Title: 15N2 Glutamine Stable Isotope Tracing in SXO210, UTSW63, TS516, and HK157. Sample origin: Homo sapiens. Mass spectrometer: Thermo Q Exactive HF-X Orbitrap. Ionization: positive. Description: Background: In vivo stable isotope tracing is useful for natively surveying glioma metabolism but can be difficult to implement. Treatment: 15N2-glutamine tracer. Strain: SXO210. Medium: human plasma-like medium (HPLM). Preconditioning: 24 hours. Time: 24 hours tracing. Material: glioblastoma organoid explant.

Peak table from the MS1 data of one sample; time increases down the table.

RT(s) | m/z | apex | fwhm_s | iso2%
866 | 248.058 | 1.3e5 | 55 | -
866 | 87.044 | 1.0e5 | 85 | -
866 | 111.091 | 8.5e4 | 14 | -
866 | 191.164 | 7.8e4 | 9 | -
866 | 239.027 | 7.3e4 | 25 | -
866 | 151.096 | 6.3e4 | 35 | -
866 | 145.008 | 6.1e4 | 13 | -
866 | 314.145 | 5.6e4 | 7 | -
866 | 352.970 | 5.4e4 | 10 | -
866 | 122.090 | 5.3e4 | 18 | -
866 | 380.809 | 4.8e4 | 7 | -
866 | 155.154 | 4.7e4 | 17 | -
866 | 276.961 | 4.2e4 | 6 | -
867 | 162.034 | 3.4e5 | 49 | -
867 | 227.060 | 2.8e5 | 55 | -
867 | 231.022 | 1.1e5 | 42 | -
867 | 252.143 | 5.9e4 | 12 | -
867 | 355.010 | 4.8e4 | 13 | -
868 | 429.087 | 6.5e5 | 91 | -
868 | 204.044 | 5.8e5 | 61 | -
868 | 447.114 | 4.4e5 | 84 | -
868 | 464.141 | 4.2e5 | 98 | -
868 | 144.023 | 1.7e5 | 55 | -
868 | 212.102 | 1.4e5 | 14 | -
868 | 204.994 | 8.9e4 | 6 | -
868 | 354.924 | 8.8e4 | 7 | -
868 | 257.967 | 8.5e4 | 23 | -
868 | 299.060 | 8.2e4 | 73 | -
868 | 224.062 | 6.0e4 | 61 | -
868 | 212.105 | 5.8e4 | 13 | -
868 | 225.060 | 5.2e4 | 12 | -
868 | 101.060 | 5.0e4 | 7 | -
868 | 112.039 | 3.8e4 | 16 | -
869 | 337.898 | 9.7e5 | 6 | -
869 | 369.120 | 2.3e5 | 107 | -
869 | 122.084 | 1.6e5 | 15 | -
869 | 281.966 | 1.6e5 | 80 | -
869 | 225.242 | 1.3e5 | 10 | -
869 | 95.061 | 1.2e5 | 5 | -
869 | 342.853 | 1.1e5 | 7 | -
869 | 279.093 | 1.1e5 | 8 | -
869 | 122.087 | 9.3e4 | 25 | -
869 | 364.836 | 8.3e4 | 5 | -
869 | 126.055 | 8.3e4 | 5 | -
869 | 258.021 | 6.0e4 | 62 | -
869 | 145.985 | 5.4e4 | 7 | -
